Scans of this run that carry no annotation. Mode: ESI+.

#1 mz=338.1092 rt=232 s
91.0522 (6) | 105.0328 (8) | 107.0870 (7) | 109.0625 (6) | 149.0586 (8) | 149.0992 (10) | 160.9930 (7) | 161.0593 (10) | 176.0816 (8) | 179.0018 (14) | 181.0519 (7) | 183.0361 (6) | 187.0730 (7) | 191.1529 (10) | 193.0916 (7) | 197.0134 (35) | 197.1255 (6) | 209.0724 (9) | 211.1451 (9) | 215.0234 (46) | 217.0404 (6) | 237.1600 (20) | 259.0886 (6) | 267.0565 (8) | 275.1479 (6) | 285.0677 (15) | 293.1540 (10) | 293.2254 (15) | 295.0479 (7) | 311.0782 (7) | 318.2097 (6) | 319.1936 (10) | 321.2186 (11) | 335.1829 (39) | 336.1882 (100) | 338.1077 (16)

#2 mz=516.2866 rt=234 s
89.0602 (7) | 95.0833 (4) | 99.0438 (4) | 103.0392 (4) | 109.1008 (13) | 119.0861 (5) | 123.0794 (5) | 127.0389 (7) | 133.0871 (7) | 135.1169 (20) | 137.0958 (9) | 145.0493 (7) | 149.1328 (4) | 151.1485 (7) | 166.0909 (3) | 167.0699 (3) | 175.1487 (17) | 177.1136 (4) | 180.1051 (3) | 193.1257 (4) | 193.1592 (27) | 211.1458 (7) | 211.1701 (40) | 212.1719 (6) | 233.0780 (6) | 265.1414 (4) | 277.1047 (9) | 303.1200 (6) | 305.1372 (12) | 307.1548 (4) | 318.1712 (14) | 513.2775 (18) | 513.7725 (6) | 514.2477 (6) | 514.2834 (6) | 516.2863 (100)

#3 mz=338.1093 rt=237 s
93.0683 (18) | 97.0618 (15) | 109.0660 (16) | 133.1011 (21) | 149.0992 (21) | 151.0735 (14) | 161.0976 (21) | 179.0033 (14) | 185.0561 (17) | 197.0139 (29) | 201.0482 (22) | 203.0575 (27) | 209.2029 (15) | 211.1431 (15) | 215.0220 (50) | 217.0741 (17) | 221.1145 (14) | 223.0695 (18) | 229.0748 (23) | 231.0555 (16) | 241.0755 (39) | 245.0731 (30) | 259.0865 (65) | 261.1481 (16) | 267.0562 (19) | 271.0892 (19) | 275.0588 (18) | 277.0974 (45) | 299.0838 (18) | 303.2418 (14) | 305.0658 (27) | 323.0750 (57) | 335.1848 (23) | 336.1474 (22) | 336.1885 (100) | 338.1111 (43)

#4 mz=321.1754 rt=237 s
93.0698 (9) | 97.0663 (9) | 105.0332 (16) | 108.0795 (12) | 121.1031 (9) | 123.0423 (8) | 135.0812 (9) | 136.0746 (8) | 149.0132 (8) | 150.0916 (21) | 178.0867 (12) | 185.0490 (13) | 193.1362 (18) | 201.0497 (8) | 203.0608 (16) | 211.1436 (21) | 215.0251 (17) | 217.0751 (8) | 223.0645 (12) | 241.0757 (40) | 253.0786 (9) | 255.0899 (19) | 259.0866 (96) | 260.0951 (11) | 267.0442 (8) | 271.0894 (11) | 273.1010 (12) | 277.0972 (74) | 281.0708 (14) | 287.0540 (8) | 288.1959 (18) | 299.0819 (26) | 305.0648 (13) | 306.2062 (39) | 317.0891 (15) | 319.1525 (100)

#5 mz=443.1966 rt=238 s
151.0394 (3) | 153.0922 (2) | 185.0484 (3) | 203.0598 (4) | 221.0703 (2) | 223.0649 (3) | 225.1119 (3) | 233.0795 (22) | 234.0829 (3) | 237.1105 (17) | 241.0760 (24) | 242.0808 (3) | 259.0864 (79) | 260.0886 (7) | 261.1013 (8) | 277.0972 (100) | 278.1008 (13) | 279.0958 (2) | 295.1066 (9) | 440.2455 (2) | 441.2116 (5) | 441.2478 (8) | 441.2928 (4) | 443.1996 (9)

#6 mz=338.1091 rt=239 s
95.0850 (23) | 105.0337 (22) | 109.0622 (20) | 123.0799 (27) | 135.0810 (25) | 149.1064 (21) | 179.0033 (41) | 197.0106 (18) | 211.0668 (20) | 215.0246 (42) | 221.1090 (19) | 225.0789 (21) | 229.0746 (38) | 241.0772 (18) | 243.0897 (30) | 247.0858 (31) | 253.0729 (18) | 259.0872 (43) | 261.0986 (26) | 265.0967 (34) | 267.0522 (22) | 275.0593 (28) | 277.0970 (55) | 279.1597 (27) | 285.0663 (19) | 294.9176 (22) | 305.0614 (31) | 317.0930 (20) | 319.1517 (18) | 319.2397 (18) | 322.2019 (23) | 323.0757 (39) | 335.1886 (20) | 336.1532 (28) | 336.1885 (100) | 338.1118 (71)

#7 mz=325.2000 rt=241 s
93.0703 (4) | 99.0455 (4) | 105.0331 (5) | 105.0691 (5) | 109.0636 (7) | 112.9918 (5) | 123.0787 (8) | 137.0959 (6) | 151.0769 (4) | 153.0907 (5) | 177.1388 (28) | 205.1373 (8) | 209.1192 (6) | 217.0758 (5) | 223.1443 (12) | 224.1497 (5) | 229.0774 (5) | 231.0536 (4) | 233.0685 (6) | 243.0944 (6) | 259.0870 (9) | 261.1012 (11) | 261.2315 (4) | 288.1953 (10) | 289.0718 (6) | 289.2289 (50) | 290.2318 (4) | 305.1732 (10) | 306.2059 (17) | 307.0822 (11) | 307.2390 (91) | 308.2417 (16) | 309.2446 (5) | 323.1839 (100) | 323.2294 (7) | 325.1985 (46)

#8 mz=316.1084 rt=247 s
85.0287 (6) | 95.0489 (6) | 98.9755 (11) | 105.0335 (42) | 105.0698 (10) | 106.0384 (5) | 107.0491 (93) | 108.0530 (11) | 110.9746 (3) | 116.9858 (5) | 121.0647 (5) | 133.0653 (70) | 134.0685 (11) | 149.0600 (100) | 150.0645 (11) | 151.0396 (5) | 153.0919 (4) | 158.9969 (5) | 161.0126 (4) | 177.0053 (4) | 187.0722 (7) | 189.0058 (4) | 195.0825 (4) | 196.0747 (5) | 197.0592 (5) | 199.0738 (10) | 201.0087 (6) | 207.0177 (3) | 211.0751 (21) | 219.0191 (5) | 224.0605 (4) | 225.0892 (7) | 237.0276 (4) | 245.0677 (5) | 249.0322 (4) | 259.0920 (6)

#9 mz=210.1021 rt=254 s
56.9685 (5) | 77.0402 (10) | 84.9610 (5) | 95.0491 (11) | 95.0841 (7) | 96.9980 (5) | 105.0338 (100) | 105.0697 (5) | 106.0358 (11) | 109.1019 (4) | 115.0062 (11) | 133.0173 (7) | 145.0128 (5) | 147.0332 (6) | 149.0606 (55) | 150.0641 (10) | 151.0311 (6) | 153.0725 (5) | 156.9734 (7) | 157.0238 (5) | 165.0717 (6) | 167.0744 (9) | 174.9859 (21) | 175.0641 (10) | 183.0732 (9) | 184.9677 (5) | 185.0850 (14) | 187.0268 (4) | 189.0437 (5) | 191.0207 (4) | 191.0566 (4) | 193.0717 (7) | 197.0087 (4) | 201.0793 (15) | 203.0964 (30) | 204.1021 (4)

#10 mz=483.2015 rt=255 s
123.0421 (1) | 163.0776 (3) | 167.0700 (2) | 167.1102 (1) | 211.0785 (3) | 223.0953 (2) | 225.0919 (2) | 229.0799 (2) | 233.0767 (2) | 245.0721 (2) | 247.0867 (3) | 250.0954 (2) | 259.0518 (4) | 259.0926 (7) | 261.1086 (2) | 263.0815 (5) | 267.1203 (2) | 267.1559 (2) | 269.1073 (2) | 271.0829 (2) | 281.1502 (2) | 285.0981 (2) | 289.0982 (4) | 301.0958 (3) | 303.1133 (2) | 319.1107 (2) | 355.1262 (2) | 365.1637 (2) | 367.1812 (4) | 373.1310 (2) | 385.1915 (2) | 480.2653 (4) | 481.2009 (3) | 481.2514 (11) | 481.2824 (12) | 483.2014 (100)

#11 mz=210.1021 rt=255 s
77.0393 (12) | 81.0708 (4) | 83.0483 (4) | 84.9598 (11) | 91.0550 (9) | 95.0488 (12) | 95.0862 (4) | 102.9697 (4) | 104.9596 (4) | 105.0338 (100) | 105.0703 (5) | 106.0386 (15) | 109.0636 (4) | 120.9526 (5) | 120.9801 (4) | 121.0653 (4) | 123.0825 (6) | 133.0196 (6) | 133.0612 (5) | 141.0224 (4) | 149.0599 (51) | 150.0631 (10) | 151.1119 (4) | 156.9734 (10) | 158.9928 (4) | 159.0336 (4) | 165.0483 (4) | 165.0694 (6) | 174.9852 (31) | 177.0412 (4) | 184.9689 (14) | 189.0421 (5) | 193.0643 (4) | 193.1362 (5) | 203.0593 (6) | 208.1342 (4)

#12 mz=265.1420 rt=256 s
81.0684 (18) | 91.0543 (41) | 93.0728 (27) | 105.0339 (17) | 107.0846 (17) | 109.0638 (19) | 112.9915 (19) | 113.0600 (19) | 119.0849 (25) | 123.0773 (18) | 133.0968 (20) | 137.0595 (25) | 139.0374 (21) | 147.0808 (24) | 147.1143 (20) | 149.0949 (19) | 152.1315 (27) | 157.0195 (17) | 161.0978 (33) | 171.0352 (20) | 181.1689 (19) | 197.0082 (23) | 197.0568 (21) | 199.0598 (26) | 213.0430 (18) | 215.0232 (40) | 215.0604 (22) | 221.2037 (19) | 227.0642 (18) | 231.0929 (30) | 245.0669 (20) | 249.1460 (100) | 249.1973 (19) | 249.2319 (34) | 259.1242 (23) | 265.1401 (94)

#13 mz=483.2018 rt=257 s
125.0955 (11) | 137.0597 (11) | 149.0968 (9) | 167.0683 (10) | 181.0496 (9) | 207.0651 (9) | 218.1549 (20) | 223.0983 (9) | 233.0801 (23) | 245.0741 (11) | 247.0920 (10) | 251.1284 (9) | 259.0504 (33) | 261.1102 (14) | 263.0835 (26) | 265.1116 (10) | 265.1397 (9) | 267.1611 (14) | 277.0583 (8) | 283.1495 (8) | 297.1403 (7) | 301.0979 (21) | 307.1574 (10) | 315.0714 (10) | 319.1036 (15) | 361.1740 (8) | 365.1613 (9) | 367.1780 (15) | 385.1922 (21) | 463.2292 (15) | 467.1615 (9) | 480.2319 (11) | 480.2972 (32) | 481.2448 (64) | 481.2818 (49) | 483.2045 (100)

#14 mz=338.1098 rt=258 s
105.0705 (2) | 107.0490 (2) | 119.0854 (2) | 123.0431 (3) | 135.0810 (2) | 151.0776 (2) | 179.0046 (2) | 197.0130 (5) | 203.0583 (2) | 215.0239 (5) | 231.0560 (2) | 271.0878 (3) | 276.9090 (2) | 290.2106 (4) | 294.9183 (5) | 303.2456 (3) | 319.2409 (3) | 320.2292 (3) | 321.2520 (2) | 335.1830 (38) | 336.1886 (100) | 338.1079 (4)

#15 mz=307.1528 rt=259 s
83.0851 (5) | 105.0701 (3) | 108.0812 (2) | 122.0967 (70) | 123.1007 (5) | 126.0923 (6) | 136.1132 (2) | 164.1078 (13) | 182.1183 (100) | 183.1216 (9) | 247.1811 (15) | 290.2122 (4) | 307.1527 (4)

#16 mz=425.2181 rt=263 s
123.0417 (5) | 125.0609 (3) | 125.0957 (3) | 133.1023 (4) | 135.0808 (3) | 137.0592 (3) | 149.1329 (3) | 163.1136 (3) | 167.0717 (3) | 171.1043 (3) | 181.0865 (3) | 189.1112 (4) | 209.0790 (7) | 213.1466 (4) | 215.0217 (3) | 222.1198 (3) | 227.1285 (5) | 237.1593 (7) | 245.0723 (4) | 261.1079 (3) | 263.0820 (6) | 267.1224 (3) | 269.1033 (3) | 269.1758 (4) | 273.1037 (4) | 291.1107 (4) | 301.0985 (4) | 349.2059 (3) | 351.2191 (3) | 387.2030 (5) | 405.2226 (3) | 422.2277 (6) | 422.2631 (5) | 423.2049 (26) | 423.2368 (34) | 425.2167 (100)

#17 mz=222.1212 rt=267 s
79.0549 (12) | 81.0700 (15) | 83.0837 (14) | 91.0548 (10) | 95.0844 (11) | 98.9756 (17) | 105.0703 (12) | 109.1015 (16) | 110.9744 (10) | 112.9912 (19) | 116.9866 (11) | 119.0176 (12) | 119.0861 (10) | 128.9854 (20) | 131.0019 (100) | 137.0269 (21) | 141.0212 (12) | 146.9968 (17) | 149.0134 (88) | 151.0417 (10) | 155.0381 (27) | 157.0159 (13) | 159.0328 (13) | 167.0239 (46) | 169.0545 (12) | 173.0486 (15) | 174.9847 (10) | 185.0504 (15) | 187.0629 (11) | 189.0453 (12) | 193.0403 (15) | 195.0697 (29) | 199.0652 (20) | 203.0595 (20) | 213.0803 (51) | 217.0754 (42)

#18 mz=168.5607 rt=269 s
77.0391 (27) | 79.0565 (4) | 84.9599 (36) | 95.0488 (24) | 102.9695 (5) | 105.0344 (100) | 112.9917 (12) | 115.0071 (17) | 120.9797 (5) | 131.0014 (8) | 133.0165 (18) | 149.0138 (7) | 151.0291 (14) | 167.0221 (5)

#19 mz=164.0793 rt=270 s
77.0390 (17) | 95.0492 (29) | 96.0513 (2) | 105.0349 (100) | 106.0403 (8)

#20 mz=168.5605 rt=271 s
56.9670 (5) | 77.0387 (18) | 79.0552 (4) | 84.9595 (20) | 91.0531 (3) | 95.0495 (33) | 96.0523 (4) | 97.0081 (5) | 102.9685 (6) | 105.0345 (100) | 106.0397 (7) | 112.9924 (12) | 115.0071 (12) | 131.0011 (13) | 132.9967 (3) | 133.0179 (12) | 148.9894 (3) | 149.0130 (11) | 151.0287 (12) | 167.0240 (4)

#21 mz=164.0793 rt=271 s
77.0391 (20) | 95.0493 (29) | 96.0537 (3) | 105.0350 (100) | 106.0387 (12)

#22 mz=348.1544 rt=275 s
83.0848 (13) | 105.0341 (34) | 111.0816 (11) | 125.0969 (13) | 149.0119 (8) | 157.0881 (9) | 163.0750 (15) | 171.0338 (10) | 179.0006 (10) | 189.0435 (11) | 191.0608 (11) | 195.0329 (11) | 197.0125 (16) | 209.0521 (11) | 209.0699 (10) | 213.0439 (46) | 213.1125 (9) | 215.0248 (33) | 227.0610 (39) | 229.0914 (24) | 231.0551 (92) | 238.0950 (11) | 245.0707 (100) | 249.0649 (78) | 251.1264 (15) | 258.1037 (11) | 263.0813 (78) | 264.0852 (8) | 268.0968 (9) | 287.0817 (29) | 288.0845 (8) | 295.0880 (9) | 301.0963 (29) | 305.0924 (38) | 313.0992 (9) | 319.1088 (45)

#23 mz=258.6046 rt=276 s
95.0497 (3) | 105.0339 (47) | 106.0379 (3) | 112.9914 (4) | 115.0076 (3) | 117.0017 (3) | 123.0798 (2) | 131.0021 (3) | 133.0183 (3) | 149.0125 (3) | 151.0283 (2) | 160.9918 (22) | 163.0757 (13) | 173.0486 (2) | 179.0024 (45) | 180.0053 (4) | 189.0450 (3) | 191.0598 (5) | 197.0131 (75) | 198.0168 (7) | 207.0552 (2) | 209.0700 (3) | 215.0240 (100) | 216.0270 (9) | 219.0180 (3) | 233.0339 (6)

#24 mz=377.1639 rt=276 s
105.0339 (28) | 106.0375 (2) | 145.0704 (10) | 154.0756 (4) | 157.0542 (3) | 160.9917 (8) | 163.0756 (4) | 166.0572 (3) | 173.0475 (4) | 179.0023 (23) | 180.0063 (2) | 189.0435 (2) | 191.0596 (10) | 197.0131 (41) | 197.0840 (24) | 198.0172 (3) | 206.0891 (13) | 207.0532 (3) | 209.0700 (12) | 215.0238 (70) | 216.0284 (6) | 233.0332 (5) | 237.0457 (3) | 255.0559 (4) | 258.1031 (100) | 259.1053 (4) | 261.0033 (5) | 277.0768 (11) | 289.1342 (3) | 295.0872 (51) | 296.0899 (8) | 313.0974 (26) | 314.0997 (3) | 319.0503 (3) | 375.1848 (3)

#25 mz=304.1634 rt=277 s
105.0335 (31) | 112.9910 (5) | 131.0010 (5) | 160.9922 (17) | 173.0494 (6) | 179.0025 (43) | 189.0457 (6) | 191.0602 (19) | 195.0688 (6) | 197.0131 (72) | 198.0152 (6) | 199.0650 (4) | 207.0551 (7) | 209.0707 (13) | 213.0800 (11) | 215.0239 (100) | 216.0273 (7) | 217.0766 (8) | 225.0809 (6) | 229.0751 (14) | 231.0921 (33) | 233.0329 (7) | 243.0917 (9) | 247.0868 (24) | 251.0961 (17) | 253.1110 (8) | 257.1075 (7) | 259.1236 (5) | 261.1040 (4) | 269.1073 (71) | 270.1110 (9) | 271.1228 (15) | 273.1052 (5) | 287.1183 (86) | 288.1229 (10) | 295.0875 (15)

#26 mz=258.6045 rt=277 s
77.0384 (2) | 95.0499 (3) | 105.0340 (68) | 106.0372 (7) | 112.9911 (3) | 115.0068 (2) | 131.0015 (4) | 133.0175 (2) | 160.9922 (15) | 163.0760 (26) | 164.0819 (3) | 173.0492 (3) | 179.0025 (36) | 180.0059 (3) | 189.0453 (3) | 191.0597 (4) | 197.0131 (68) | 198.0165 (6) | 207.0552 (4) | 209.0703 (3) | 215.0237 (100) | 216.0271 (10) | 219.0180 (2) | 233.0345 (6)

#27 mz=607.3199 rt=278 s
261.1106 (3) | 269.1073 (7) | 277.2180 (2) | 287.1188 (10) | 351.1866 (9) | 366.1431 (2) | 367.2100 (3) | 369.1972 (37) | 370.2013 (8) | 387.2079 (100) | 388.2120 (20) | 389.2122 (3) | 607.3204 (7)

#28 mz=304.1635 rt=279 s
83.0860 (6) | 105.0342 (43) | 106.0372 (6) | 107.0862 (5) | 119.0859 (5) | 160.9929 (21) | 173.0485 (5) | 179.0032 (30) | 189.0431 (6) | 191.0611 (15) | 197.0129 (70) | 199.0642 (5) | 207.0562 (5) | 209.0712 (8) | 213.0804 (19) | 215.0233 (100) | 216.0244 (8) | 217.0749 (13) | 225.0824 (7) | 229.0752 (11) | 231.0905 (25) | 233.0325 (9) | 243.0898 (9) | 247.0863 (19) | 251.0981 (18) | 253.1137 (13) | 257.1095 (6) | 259.1227 (7) | 261.1006 (5) | 269.1077 (70) | 270.1094 (10) | 271.1234 (16) | 287.1196 (80) | 288.1222 (8) | 288.2354 (5) | 295.0899 (10)

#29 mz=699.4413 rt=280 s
269.1078 (3) | 287.1184 (3) | 351.1856 (4) | 353.2327 (4) | 367.2121 (5) | 369.1979 (45) | 370.2013 (9) | 387.2082 (100) | 388.2116 (20) | 389.2126 (3) | 699.4408 (14)

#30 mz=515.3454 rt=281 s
81.0701 (2) | 83.0859 (4) | 93.0710 (2) | 95.0858 (2) | 97.1015 (2) | 109.1011 (3) | 125.0962 (3) | 135.1179 (3) | 147.1174 (2) | 149.1336 (6) | 151.1126 (3) | 159.1182 (2) | 171.1026 (2) | 195.1401 (4) | 229.0755 (6) | 247.0857 (9) | 261.1110 (14) | 262.1151 (2) | 267.1586 (3) | 269.1086 (11) | 275.0903 (8) | 277.2183 (8) | 287.1188 (12) | 288.1230 (2) | 295.2292 (2) | 333.1769 (3) | 351.1864 (19) | 352.1903 (4) | 369.1977 (75) | 370.2012 (13) | 371.2030 (3) | 387.2079 (100) | 388.2118 (19) | 389.2110 (4) | 391.2002 (2) | 513.2579 (2)

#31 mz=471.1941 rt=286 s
97.1009 (4) | 125.0952 (4) | 153.0929 (4) | 189.1155 (4) | 209.0479 (5) | 227.0606 (25) | 227.1304 (6) | 228.0625 (3) | 233.0784 (22) | 241.0769 (3) | 245.0703 (71) | 245.1389 (7) | 246.0762 (13) | 247.0849 (4) | 259.0926 (24) | 261.0694 (3) | 261.1109 (65) | 262.1133 (12) | 263.0821 (100) | 264.0847 (13) | 265.0828 (5) | 273.1038 (6) | 281.0936 (6) | 283.0866 (12) | 291.1136 (7) | 301.0977 (81) | 302.1010 (11) | 319.1093 (27) | 349.1671 (3) | 367.1783 (3) | 415.1676 (6) | 453.1809 (3) | 468.2322 (5) | 468.2711 (11) | 469.2783 (10) | 471.1934 (85)

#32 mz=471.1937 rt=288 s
97.1018 (3) | 125.0963 (5) | 135.0812 (3) | 171.1045 (3) | 189.1147 (4) | 209.0471 (5) | 227.0613 (23) | 227.1286 (9) | 228.0653 (3) | 233.0798 (14) | 241.0748 (3) | 245.0710 (79) | 245.1397 (8) | 246.0728 (9) | 247.0857 (3) | 259.0921 (19) | 260.0969 (4) | 261.1119 (47) | 262.1145 (9) | 263.0818 (100) | 264.0862 (10) | 281.0869 (6) | 283.0869 (14) | 284.0890 (3) | 291.1134 (7) | 292.1225 (3) | 301.0978 (75) | 302.1035 (10) | 319.1079 (37) | 320.1133 (6) | 415.1678 (3) | 453.1839 (3) | 468.2675 (6) | 469.2036 (4) | 469.2693 (9) | 471.1942 (91)

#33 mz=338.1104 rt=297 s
95.0738 (22) | 95.0843 (25) | 105.0334 (32) | 121.1030 (28) | 125.0629 (24) | 133.0987 (25) | 149.0610 (38) | 150.1273 (34) | 153.0918 (24) | 159.1142 (24) | 160.0777 (23) | 168.1380 (23) | 189.0452 (35) | 197.0136 (48) | 209.0748 (22) | 215.0257 (49) | 217.0768 (24) | 227.0592 (30) | 229.0782 (28) | 231.1002 (26) | 237.1369 (24) | 245.0741 (33) | 247.0830 (100) | 267.0576 (23) | 267.0926 (39) | 269.1102 (22) | 273.1499 (24) | 277.1773 (24) | 285.0714 (29) | 285.1028 (85) | 289.1317 (31) | 318.2443 (37) | 336.1883 (57) | 336.2281 (41) | 336.2574 (73) | 338.1108 (80)

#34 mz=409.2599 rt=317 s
95.0848 (2) | 105.0713 (3) | 107.0877 (3) | 109.0639 (3) | 112.0378 (3) | 123.0822 (3) | 125.0947 (2) | 131.0837 (3) | 140.0798 (2) | 149.0204 (2) | 165.0898 (3) | 193.1239 (2) | 211.1451 (2) | 225.1578 (3) | 227.0585 (3) | 243.0557 (2) | 245.0702 (4) | 247.0919 (3) | 253.1085 (3) | 257.0492 (2) | 261.1142 (3) | 263.0822 (10) | 265.1466 (2) | 271.1466 (2) | 277.1786 (2) | 285.0997 (2) | 365.1648 (3) | 367.1810 (2) | 381.1581 (5) | 387.1751 (5) | 389.2277 (5) | 392.2486 (2) | 406.2616 (3) | 406.2950 (4) | 407.2442 (54) | 409.2592 (100)

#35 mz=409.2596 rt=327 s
109.1010 (1) | 133.1023 (1) | 145.1007 (1) | 229.0762 (1) | 247.0885 (2) | 249.1479 (1) | 259.0907 (1) | 269.1386 (5) | 270.1409 (1) | 283.1501 (1) | 353.2014 (1) | 367.1805 (1) | 371.2121 (1) | 385.1932 (1) | 406.2280 (1) | 407.2434 (4) | 409.2599 (100)

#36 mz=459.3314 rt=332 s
93.0701 (1) | 95.0858 (1) | 119.0875 (1) | 121.1011 (1) | 125.0957 (1) | 135.0812 (1) | 149.0592 (1) | 168.0672 (1) | 177.0882 (1) | 191.1072 (1) | 231.0578 (1) | 233.0811 (3) | 233.1159 (1) | 245.0715 (1) | 247.0868 (2) | 249.1469 (1) | 261.1104 (1) | 263.0850 (1) | 285.1015 (1) | 301.0959 (1) | 303.1559 (1) | 333.1856 (1) | 335.1883 (1) | 353.1974 (1) | 369.2006 (1) | 371.2139 (1) | 387.2022 (1) | 389.2292 (1) | 439.2719 (1) | 441.3145 (1) | 442.2662 (1) | 444.2750 (1) | 456.2761 (2) | 457.2690 (5) | 457.3177 (11) | 459.3330 (100)

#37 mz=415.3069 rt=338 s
81.0694 (2) | 95.0861 (1) | 109.1024 (2) | 119.0838 (1) | 123.0824 (1) | 123.1171 (2) | 147.1189 (1) | 153.0937 (1) | 163.1150 (1) | 191.1078 (2) | 209.0531 (1) | 229.0720 (1) | 233.0759 (2) | 233.1120 (2) | 245.0711 (3) | 247.0896 (2) | 251.1144 (3) | 261.1030 (1) | 263.0847 (2) | 287.0470 (1) | 301.1023 (1) | 325.1758 (1) | 327.1866 (1) | 333.1677 (1) | 345.1898 (1) | 351.1861 (1) | 353.2028 (2) | 367.1786 (1) | 369.1949 (2) | 371.2196 (2) | 385.1852 (1) | 397.3028 (1) | 405.2538 (2) | 413.2191 (3) | 413.2888 (26) | 415.3073 (100)

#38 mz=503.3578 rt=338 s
125.0953 (1) | 149.0985 (1) | 155.1056 (1) | 229.0755 (1) | 233.0795 (2) | 245.0753 (1) | 247.0862 (1) | 261.1134 (4) | 262.1134 (1) | 263.0826 (1) | 265.1427 (1) | 267.1568 (1) | 289.1418 (1) | 293.2134 (1) | 294.1741 (1) | 317.1703 (1) | 318.1816 (1) | 333.1759 (1) | 333.2092 (1) | 345.2097 (2) | 351.1917 (1) | 369.2001 (1) | 381.1425 (1) | 399.1568 (5) | 400.1585 (1) | 417.1662 (3) | 418.1723 (1) | 435.1720 (2) | 437.1799 (1) | 483.2784 (1) | 485.3416 (1) | 500.1952 (1) | 500.2965 (1) | 501.3004 (8) | 501.3425 (15) | 503.3597 (100)

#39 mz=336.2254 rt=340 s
95.0834 (10) | 107.0846 (15) | 109.1014 (11) | 145.1032 (10) | 147.1212 (13) | 149.0166 (9) | 150.0660 (10) | 195.0996 (12) | 197.0110 (12) | 215.0248 (16) | 217.0782 (17) | 227.0629 (14) | 231.0928 (17) | 239.0602 (12) | 245.0703 (22) | 247.0892 (22) | 251.1206 (24) | 259.0904 (16) | 261.1044 (18) | 263.0818 (17) | 275.1166 (11) | 334.2104 (22) | 336.2242 (100)

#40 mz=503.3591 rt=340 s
99.0799 (1) | 109.1014 (2) | 125.0961 (1) | 151.0750 (1) | 155.1073 (1) | 159.1174 (1) | 167.1076 (1) | 175.1157 (1) | 189.1273 (1) | 191.1070 (1) | 213.1157 (1) | 233.0787 (2) | 245.0726 (2) | 247.0832 (1) | 261.1117 (4) | 262.1102 (1) | 263.0783 (1) | 263.1656 (1) | 265.1429 (1) | 267.1601 (1) | 277.0088 (1) | 291.1952 (1) | 317.1741 (4) | 318.1819 (1) | 335.1937 (1) | 345.2068 (1) | 351.2126 (1) | 363.1342 (1) | 399.1545 (3) | 417.1676 (3) | 435.1788 (1) | 487.3468 (1) | 500.1915 (1) | 501.2981 (9) | 501.3421 (21) | 503.3591 (100)

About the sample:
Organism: Homo sapiens
Mass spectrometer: impact
Extract: methanol-water (1:1)
Method: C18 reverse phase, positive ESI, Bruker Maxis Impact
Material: feces
Clinical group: type 1 diabetes
Study: SEED Grants - - Fecal
